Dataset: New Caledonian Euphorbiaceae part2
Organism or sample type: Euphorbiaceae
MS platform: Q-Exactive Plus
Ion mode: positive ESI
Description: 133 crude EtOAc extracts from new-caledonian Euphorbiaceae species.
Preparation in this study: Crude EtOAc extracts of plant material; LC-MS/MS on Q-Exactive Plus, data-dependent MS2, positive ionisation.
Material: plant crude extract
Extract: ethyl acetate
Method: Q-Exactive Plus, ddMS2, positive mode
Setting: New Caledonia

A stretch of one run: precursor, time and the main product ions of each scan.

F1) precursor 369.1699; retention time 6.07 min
189.1275(32)
257.1171(103)
267.1016(67)
285.1120(535)
286.1161(53)
287.1278(126)
299.1280(132)
303.1225(49)
309.1125(41)
313.1073(279)
313.1764(41)
314.1103(31)
315.1230(31)
323.1642(71)
327.1585(82)
341.1747(999)
342.1780(109)
369.1696(458)

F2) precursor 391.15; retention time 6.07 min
57.0707(15)
71.0863(12)
149.0234(117)
275.1273(22)
317.1396(14)
373.1408(7)
376.1284(8)
391.1516(999)

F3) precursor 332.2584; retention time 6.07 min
55.0550(44)
56.0502(54)
67.0549(54)
69.0705(49)
70.0658(40)
81.0705(64)
83.0859(76)
95.0859(77)
100.0762(37)
105.0338(693)
109.1018(41)
168.1746(214)
170.1904(67)
182.1904(999)
183.1939(61)
208.2060(208)
226.2167(69)
332.2586(54)

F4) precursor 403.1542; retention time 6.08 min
283.2627(36)
293.0443(37)
319.0958(52)
329.0801(32)
337.1065(30)
347.0914(999)
348.0948(122)
349.1069(43)
361.1441(32)
365.1012(36)
403.1540(464)

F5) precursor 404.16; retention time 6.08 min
293.0444(44)
319.0961(59)
329.0809(37)
333.1117(31)
347.0915(999)
348.0948(488)
349.1025(72)
361.1438(36)
365.1021(31)
404.1574(257)

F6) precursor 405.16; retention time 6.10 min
294.0481(33)
320.0999(52)
330.0834(34)
347.0912(185)
348.0947(999)
349.0975(278)
350.1084(55)
362.1466(39)
376.1621(30)
405.1646(373)

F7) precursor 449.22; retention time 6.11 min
347.0911(532)
348.0947(190)
349.1040(32)
361.1060(77)
403.1539(999)
404.1571(473)
405.1603(48)

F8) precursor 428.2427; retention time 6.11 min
83.0497(41)
299.1273(83)
309.2787(45)
313.1435(71)
315.1224(33)
323.1624(52)
327.1223(999)
328.1257(112)
351.1591(36)
355.1899(196)
383.1849(484)
384.1890(59)

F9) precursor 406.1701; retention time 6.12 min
57.0710(9)
81.0707(14)
95.0862(15)
107.0862(10)
135.1179(11)
149.1330(9)
187.1495(9)
200.0876(9)
286.0206(9)
348.0966(51)
349.0981(197)
350.1012(50)
355.3633(8)
375.1207(100)
376.1250(50)
406.1718(999)

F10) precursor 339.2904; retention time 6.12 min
55.0552(465)
57.0344(350)
57.0708(380)
64.0736(86)
67.0551(390)
69.0708(999)
71.0865(228)
79.0550(127)
81.0707(587)
83.0863(774)
85.1020(99)
93.0707(195)
95.0863(630)
97.0655(102)
97.1019(594)
107.0863(221)
109.1019(324)
111.1174(132)
121.1018(330)
123.1177(98)
135.1174(245)
149.1335(117)

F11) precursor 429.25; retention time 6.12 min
83.0499(54)
299.1286(90)
300.1325(34)
309.2798(50)
313.1448(88)
314.1484(30)
323.1645(62)
327.1238(999)
328.1273(362)
329.1335(49)
355.1913(180)
356.1942(97)
383.1867(393)
384.1899(224)

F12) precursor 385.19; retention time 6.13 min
55.0551(50)
83.0498(74)
268.1058(33)
285.1083(65)
286.1147(41)
299.1278(70)
300.1317(256)
301.1348(75)
302.1473(35)
313.1030(50)
314.1471(103)
324.1684(51)
325.1743(34)
326.1471(30)
327.1229(181)
328.1268(999)
328.1996(37)
329.1292(347)
330.1401(34)
340.1628(31)
356.1945(117)
357.1972(43)
